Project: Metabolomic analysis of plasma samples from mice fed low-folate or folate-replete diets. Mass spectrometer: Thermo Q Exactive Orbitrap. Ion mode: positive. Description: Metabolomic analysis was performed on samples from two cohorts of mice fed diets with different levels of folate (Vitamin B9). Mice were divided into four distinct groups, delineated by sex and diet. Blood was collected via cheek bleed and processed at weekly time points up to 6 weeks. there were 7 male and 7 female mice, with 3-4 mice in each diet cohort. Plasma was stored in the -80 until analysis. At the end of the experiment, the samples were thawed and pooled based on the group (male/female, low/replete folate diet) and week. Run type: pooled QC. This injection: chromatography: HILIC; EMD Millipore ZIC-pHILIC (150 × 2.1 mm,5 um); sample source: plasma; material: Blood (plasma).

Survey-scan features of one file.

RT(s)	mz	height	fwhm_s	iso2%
845	758.605	2.4e5	6	-
845	853.746	1.8e5	14	-
845	931.093	1.7e5	11	-
845	983.777	1.4e5	16	-
846	175.113	5.4e5	16	-
846	983.851	1.9e5	13	-
846	235.057	1.4e5	19	-
846	758.660	1.2e5	19	-
846	241.065	9.5e4	14	-
846	812.612	9.5e4	46	-
846	853.931	8.9e4	12	-
847	386.206	7.6e5	20	-
847	975.490	2.0e5	19	-
847	381.220	1.5e5	14	-
847	915.657	1.3e5	20	-
847	259.075	1.1e5	22	-
847	180.074	1.1e5	16	-
847	237.081	1.0e5	23	-
847	131.129	8.8e4	16	-
848	219.083	8.4e5	22	-
848	116.071	6.7e5	23	-
848	803.232	2.8e5	6	-
848	179.090	2.5e5	22	-
848	219.109	1.3e5	17	-
848	135.107	9.5e4	24	-
849	371.212	5.6e5	13	-
849	70.065	4.7e5	12	-
849	157.108	2.5e5	23	-
849	167.104	2.2e5	20	-
849	349.230	2.2e5	14	-
849	393.194	1.9e5	14	-
849	254.092	1.1e5	25	-
849	187.131	8.7e4	13	-
851	213.075	1.9e5	18	-
851	408.188	1.0e5	14	-
851	415.176	1.0e5	14	-
852	184.124	7.2e5	24	-
852	175.181	3.4e5	19	-
852	238.115	1.6e5	24	-
852	229.091	1.5e5	19	-
852	853.805	1.4e5	11	-
852	396.214	1.2e5	22	-
853	207.109	2.9e5	19	-
853	253.096	1.1e5	25	-
853	776.245	8.7e4	8	-
854	184.130	2.6e5	18	-
854	918.195	1.9e5	7	-
854	138.105	1.8e5	23	-
854	910.328	1.8e5	7	-
854	931.493	1.3e5	12	-
854	185.120	1.0e5	13	-
854	806.567	8.3e4	11	-
855	975.424	1.5e5	12	-
858	175.179	1.8e5	13	-
858	858.491	1.2e5	17	-
860	853.369	9.2e4	6	-
860	212.084	8.2e4	7	-
861	175.113	3.4e5	10	-
863	845.048	1.4e5	16	-
863	135.107	9.7e4	27	-
863	135.097	9.3e4	17	-
863	860.929	8.5e4	12	-
865	877.862	1.1e5	13	-
866	877.660	8.2e4	24	-
871	212.105	8.9e4	10	-
872	135.107	1.1e5	29	-
874	659.376	1.1e5	25	-
875	889.820	8.2e4	12	-
876	189.135	7.8e5	21	-
876	803.228	1.4e5	11	-
876	853.556	1.2e5	6	-
876	659.519	1.0e5	10	-
876	769.103	1.0e5	13	-
876	923.121	8.5e4	6	-
877	910.393	8.3e4	17	-
880	724.241	1.1e5	19	-
880	803.646	9.8e4	15	-
880	659.664	8.1e4	15	-
882	803.289	9.4e4	18	-
883	137.106	1.0e5	13	-
883	853.368	9.8e4	13	-
883	142.948	9.7e4	98	-
883	115.095	8.5e4	165	-
883	803.450	8.3e4	15	-
884	616.175	4.1e5	63	-
884	674.231	1.2e5	146	-
886	212.087	1.2e5	21	-
889	868.570	1.3e5	6	-
898	137.106	9.8e4	11	-
899	212.033	1.0e5	74	-
900	839.240	9.4e4	23	-
903	220.925	9.1e4	132	-
904	138.055	2.4e5	193	-
905	391.960	1.1e5	167	-
905	839.642	9.8e4	15	-
906	673.229	4.0e5	153	-
906	979.109	8.1e4	11	-
911	135.097	9.9e4	27	-
914	290.087	1.3e5	147	-
922	164.067	9.4e4	215	-
